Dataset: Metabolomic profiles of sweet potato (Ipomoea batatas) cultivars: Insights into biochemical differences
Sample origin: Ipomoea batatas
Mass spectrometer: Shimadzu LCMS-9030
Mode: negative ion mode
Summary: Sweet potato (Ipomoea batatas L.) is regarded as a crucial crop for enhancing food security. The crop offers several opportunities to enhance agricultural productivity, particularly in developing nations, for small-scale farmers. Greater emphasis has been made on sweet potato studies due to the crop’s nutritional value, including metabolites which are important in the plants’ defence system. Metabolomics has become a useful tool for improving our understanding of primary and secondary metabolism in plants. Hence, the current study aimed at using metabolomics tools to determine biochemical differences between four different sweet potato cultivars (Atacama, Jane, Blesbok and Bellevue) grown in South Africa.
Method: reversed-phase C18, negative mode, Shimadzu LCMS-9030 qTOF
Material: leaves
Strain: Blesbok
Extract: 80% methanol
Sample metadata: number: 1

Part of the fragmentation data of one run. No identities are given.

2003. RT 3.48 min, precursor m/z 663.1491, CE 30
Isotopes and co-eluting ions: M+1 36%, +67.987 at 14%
# major [above 25% of base peak]
305.0689,355.0827,385.0919,595.1713
# moderate [5-25%]
327.0520,346.0470,415.1020,475.1279

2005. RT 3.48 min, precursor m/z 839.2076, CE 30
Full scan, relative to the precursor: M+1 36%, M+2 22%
# major [above 25% of base peak]
305.0703
# minor [below 5%]
305.5960,307.0656

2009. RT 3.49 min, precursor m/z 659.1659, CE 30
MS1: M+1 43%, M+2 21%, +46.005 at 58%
# major [above 25% of base peak]
305.0701

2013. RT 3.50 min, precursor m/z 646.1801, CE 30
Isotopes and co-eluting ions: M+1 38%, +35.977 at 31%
# major [above 25% of base peak]
191.0561,230.0826,246.0777,274.0729,292.0838
# moderate [5-25%]
353.0894

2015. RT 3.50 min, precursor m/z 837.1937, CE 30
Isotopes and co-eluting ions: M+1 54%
# major [above 25% of base peak]
305.0701
# minor [below 5%]
372.0233

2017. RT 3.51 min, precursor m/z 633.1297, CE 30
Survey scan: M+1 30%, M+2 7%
# major [above 25% of base peak]
305.0706
# moderate [5-25%]
327.0520

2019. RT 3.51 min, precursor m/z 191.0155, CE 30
# major [above 25% of base peak]
109.0315

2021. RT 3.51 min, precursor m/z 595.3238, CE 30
# major [above 25% of base peak]
355.0829,385.0935,415.1045
# moderate [5-25%]
313.0717,343.0822,397.0938,457.1150,475.1249,487.1272,505.1347
# minor [below 5%]
235.0246,355.2020,367.0828,427.1039

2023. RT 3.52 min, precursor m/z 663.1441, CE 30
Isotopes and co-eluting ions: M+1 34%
# major [above 25% of base peak]
305.0710,595.1688
# moderate [5-25%]
355.0825
# minor [below 5%]
143.0441,225.1130,385.0900,475.1234

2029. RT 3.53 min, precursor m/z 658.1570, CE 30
# major [above 25% of base peak]
191.0568,192.9966,385.0606
# moderate [5-25%]
272.0904,322.0378

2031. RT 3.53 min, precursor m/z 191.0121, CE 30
# major [above 25% of base peak]
109.0300,173.0451

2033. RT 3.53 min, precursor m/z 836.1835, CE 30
# major [above 25% of base peak]
248.9867,327.0305,371.0221,836.1826
# moderate [5-25%]
563.0880
